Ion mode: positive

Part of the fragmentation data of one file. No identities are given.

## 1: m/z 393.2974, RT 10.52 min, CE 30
peaks:
  57.0069: 2
  65.9340: 2
  68.9621: 2
  74.0188: 2
  80.0598: 2
  83.0345: 2
  84.9612: 2
  94.9331: 2
  96.8889: 2
  99.1247: 2
  113.0645: 2
  171.0041: 2
  177.2195: 2
  184.8889: 2
  189.9204: 2
  205.7648: 2
  209.0618: 2
  209.2043: 3
  209.2073: 3
  214.2323: 2
  217.2121: 2
  221.7960: 2
  222.8065: 2
  224.7987: 3
  228.8009: 2
  232.9612: 2
  251.2013: 2
  258.2578: 2
  268.1541: 2
  281.1692: 2
  281.1725: 3
  288.8481: 2
  295.8056: 2
  299.7823: 2
  320.2319: 2
  393.2973: 100

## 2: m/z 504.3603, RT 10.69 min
peaks:
  504.3604: 100

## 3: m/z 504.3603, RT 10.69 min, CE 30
peaks:
  56.0089: 53
  61.0430: 52
  65.0244: 47
  78.9696: 49
  93.9976: 65
  101.9962: 60
  104.9459: 59
  110.9189: 49
  159.9629: 51
  208.9388: 53
  215.8772: 54
  219.2476: 60
  235.0509: 82
  291.1137: 81
  347.1766: 70
  352.0900: 57
  451.8411: 54
  457.0313: 73
  459.3029: 100
  465.4056: 56
  495.9953: 56

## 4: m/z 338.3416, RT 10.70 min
peaks:
  338.3418: 100

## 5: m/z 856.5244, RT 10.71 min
peaks:
  856.5247: 100

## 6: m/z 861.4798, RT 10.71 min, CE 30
peaks:
  110.1413: 12
  112.1271: 12
  195.1978: 11
  205.0491: 12
  209.2028: 15
  209.2052: 21
  209.2068: 12
  216.1314: 11
  230.0564: 11
  231.8322: 12
  235.2583: 12
  244.1156: 11
  247.2875: 12
  283.1197: 11
  284.9309: 12
  311.9433: 12
  331.1203: 13
  375.2491: 21
  406.9904: 12
  448.5241: 12
  531.7297: 12
  570.6569: 12
  592.8728: 12
  601.2592: 14
  601.2652: 14
  619.3887: 12
  635.4619: 55
  635.4654: 100
  700.0458: 13
  714.7301: 12
  743.2407: 11
  758.0676: 12
  768.1482: 12
  775.4058: 12
  832.1190: 12
  861.4771: 68

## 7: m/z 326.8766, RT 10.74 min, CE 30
peaks:
  51.0804: 4
  53.0788: 4
  60.9323: 4
  65.8838: 4
  68.9698: 5
  77.8739: 4
  86.0246: 4
  87.9451: 4
  89.0602: 4
  89.9609: 4
  90.0776: 4
  90.9772: 100
  95.0864: 4
  100.1279: 4
  109.0383: 4
  109.9149: 4
  117.0821: 4
  120.0921: 4
  140.1023: 4
  153.1849: 4
  158.9642: 37
  190.9017: 4
  209.2045: 8
  224.8513: 4
  229.9919: 4
  235.8380: 4
  238.7414: 4
  246.8914: 4
  248.9208: 4
  253.8004: 5
  255.0594: 4
  256.8132: 4
  271.2242: 4
  273.8225: 4
  296.3549: 4
  306.0512: 4

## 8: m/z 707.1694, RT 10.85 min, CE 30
peaks:
  54.0845: 2
  60.0746: 2
  68.0781: 2
  85.9674: 2
  86.0174: 2
  94.0073: 2
  120.0242: 2
  146.0564: 2
  162.9727: 2
  201.0592: 2
  209.2038: 4
  216.2681: 2
  249.8427: 2
  265.7418: 2
  281.2337: 2
  291.8090: 2
  294.0962: 2
  312.9862: 2
  321.0070: 2
  328.0934: 2
  328.2941: 2
  380.3368: 2
  385.6667: 2
  450.4621: 2
  451.9024: 2
  465.4366: 2
  502.3703: 2
  508.3801: 2
  528.6772: 2
  533.6106: 2
  537.0124: 2
  563.0472: 2
  572.9798: 2
  637.6870: 2
  654.8953: 2
  707.1692: 100

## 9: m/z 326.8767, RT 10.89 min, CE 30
peaks:
  56.0125: 4
  67.9179: 4
  67.9304: 4
  68.0766: 4
  68.9673: 4
  77.1080: 4
  87.1125: 5
  90.9772: 100
  103.8587: 4
  109.1473: 4
  142.1253: 4
  158.9642: 37
  159.9983: 4
  160.9458: 4
  167.8642: 4
  209.2034: 7
  209.2072: 4
  213.1099: 4
  213.1787: 4
  220.7822: 4
  224.8970: 4
  227.0713: 4
  232.0957: 4
  253.7749: 4
  258.0659: 4
  261.9242: 4
  266.3054: 4
  282.1761: 4
  289.9474: 4
  293.2890: 5
  310.3324: 4
  311.1285: 4
  313.9509: 4
  321.7095: 5
  322.7576: 5
  323.3762: 4

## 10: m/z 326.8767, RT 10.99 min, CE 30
peaks:
  65.0838: 3
  68.9644: 4
  68.9658: 3
  68.9674: 3
  69.0078: 3
  70.9762: 3
  73.9217: 3
  90.9772: 100
  94.0131: 3
  100.8884: 3
  105.0010: 3
  133.0861: 4
  133.9172: 3
  147.8815: 4
  151.0189: 3
  153.8197: 3
  158.9642: 28
  177.9622: 3
  185.0789: 3
  205.2363: 3
  207.2298: 3
  207.8051: 3
  208.2208: 3
  209.2051: 6
  211.1312: 3
  258.0537: 3
  264.7480: 3
  275.9019: 4
  276.7789: 3
  278.2573: 3
  278.9683: 3
  296.0110: 4
  296.1222: 3
  296.1526: 3
  305.2326: 3
  311.7955: 3

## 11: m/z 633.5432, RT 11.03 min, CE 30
peaks:
  52.0346: 5
  55.9183: 5
  58.8982: 6
  59.9474: 6
  60.9465: 6
  61.0081: 6
  64.0543: 6
  68.9697: 6
  81.0591: 5
  82.9475: 5
  142.9113: 5
  162.8425: 5
  206.9310: 6
  209.2012: 8
  209.2041: 6
  217.9469: 6
  239.8979: 6
  240.7867: 5
  242.0854: 5
  280.8430: 5
  285.3520: 7
  296.0889: 5
  307.8108: 6
  348.0092: 6
  377.8222: 6
  407.8654: 6
  409.7953: 5
  418.7411: 6
  431.0761: 6
  448.4748: 6
  449.2958: 6
  456.2839: 7
  465.4528: 6
  475.6645: 6
  584.4858: 6
  633.5434: 100

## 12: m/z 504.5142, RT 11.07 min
peaks:
  504.5143: 100

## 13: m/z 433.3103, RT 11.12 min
peaks:
  433.3103: 100

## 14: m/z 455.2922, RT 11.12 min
peaks:
  455.2921: 100

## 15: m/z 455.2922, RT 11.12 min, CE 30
peaks:
  91.1285: 2
  103.9057: 2
  132.9519: 3
  134.1580: 2
  149.9266: 3
  181.9718: 3
  183.0827: 2
  204.1859: 3
  206.0290: 2
  270.2840: 3
  385.4111: 2
  442.7820: 3
  455.2920: 100

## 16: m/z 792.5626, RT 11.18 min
peaks:
  792.5626: 100

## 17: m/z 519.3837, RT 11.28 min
peaks:
  519.3837: 100

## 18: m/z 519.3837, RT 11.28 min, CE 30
peaks:
  83.8889: 12
  149.9954: 13
  166.0168: 13
  175.9208: 14
  212.0556: 12
  215.1401: 12
  271.1974: 12
  293.8986: 15
  294.0648: 12
  299.0514: 13
  309.7851: 15
  313.3669: 14
  328.1888: 16
  339.2320: 28
  367.2247: 14
  374.9088: 13
  422.4418: 14
  428.8423: 12
  466.1742: 17
  482.4760: 14
  491.3871: 58
  501.3716: 28
  519.3847: 100

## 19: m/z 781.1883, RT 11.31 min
peaks:
  781.1885: 100

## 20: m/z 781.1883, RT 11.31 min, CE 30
peaks:
  63.0489: 5
  68.9627: 6
  83.0167: 5
  85.9159: 6
  85.9889: 5
  89.8954: 5
  91.0581: 9
  97.0279: 5
  136.1758: 6
  159.8721: 5
  161.8484: 5
  167.1496: 5
  187.1251: 5
  188.7820: 6
  204.0225: 5
  204.1326: 5
  207.8056: 5
  255.0677: 5
  272.1629: 5
  273.2397: 6
  296.0459: 5
  304.1197: 5
  329.7154: 6
  355.7774: 6
  456.0891: 6
  477.0342: 6
  520.3983: 5
  553.7162: 5
  582.6999: 6
  624.8817: 7
  701.6696: 6
  701.6956: 7
  708.7390: 5
  729.4493: 6
  779.4920: 5
  781.1870: 100

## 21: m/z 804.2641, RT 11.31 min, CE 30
peaks:
  65.8870: 78
  108.1020: 88
  110.1187: 94
  155.8877: 99
  182.8722: 87
  201.7990: 100
  251.0637: 92
  305.0514: 100
  403.2229: 89
  620.3754: 94

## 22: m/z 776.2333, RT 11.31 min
peaks:
  776.2336: 100

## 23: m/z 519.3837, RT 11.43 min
peaks:
  519.3838: 100

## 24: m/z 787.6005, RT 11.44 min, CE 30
peaks:
  55.0272: 7
  62.9286: 7
  72.0193: 7
  77.8808: 8
  79.0312: 7
  91.8947: 8
  92.0330: 7
  101.1104: 7
  109.8422: 7
  117.1276: 8
  163.0311: 8
  186.7895: 8
  198.7945: 8
  208.8579: 7
  211.0019: 7
  267.9311: 9
  303.9293: 8
  309.8788: 9
  394.4867: 9
  400.3001: 12
  402.2798: 8
  500.8952: 8
  519.2438: 8
  604.0795: 8
  642.5136: 8
  660.1036: 10
  661.5924: 9
  723.1138: 8
  759.9438: 8
  778.1296: 7
  787.6009: 100

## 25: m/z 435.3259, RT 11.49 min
peaks:
  435.3258: 100

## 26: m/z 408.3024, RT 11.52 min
peaks:
  408.3023: 100

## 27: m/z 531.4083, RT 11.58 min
peaks:
  531.4083: 100

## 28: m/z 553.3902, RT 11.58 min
peaks:
  553.3901: 100

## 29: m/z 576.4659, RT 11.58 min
peaks:
  576.4660: 100

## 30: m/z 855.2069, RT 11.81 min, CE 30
peaks:
  66.0245: 10
  69.0059: 9
  85.8930: 8
  91.0580: 11
  146.0761: 11
  150.1219: 10
  156.0432: 11
  193.1476: 11
  327.9140: 11
  330.2050: 12
  420.3184: 10
  424.0298: 11
  457.4875: 10
  496.1034: 11
  523.0762: 11
  551.5855: 10
  587.3807: 11
  721.3311: 11
  851.2672: 11
  855.2059: 100

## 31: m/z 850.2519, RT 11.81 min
peaks:
  850.2520: 100

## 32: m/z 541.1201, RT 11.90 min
peaks:
  541.1201: 100

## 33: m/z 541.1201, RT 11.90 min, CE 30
peaks:
  91.0582: 4
  169.0527: 4
  237.1498: 4
  274.1859: 3
  299.0621: 4
  301.0592: 10
  302.0598: 10
  338.0537: 4
  429.5097: 4
  497.5860: 4
  508.1060: 5
  541.1210: 100

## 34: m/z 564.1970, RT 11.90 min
peaks:
  564.1971: 100

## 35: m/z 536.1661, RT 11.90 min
peaks:
  536.1672: 100
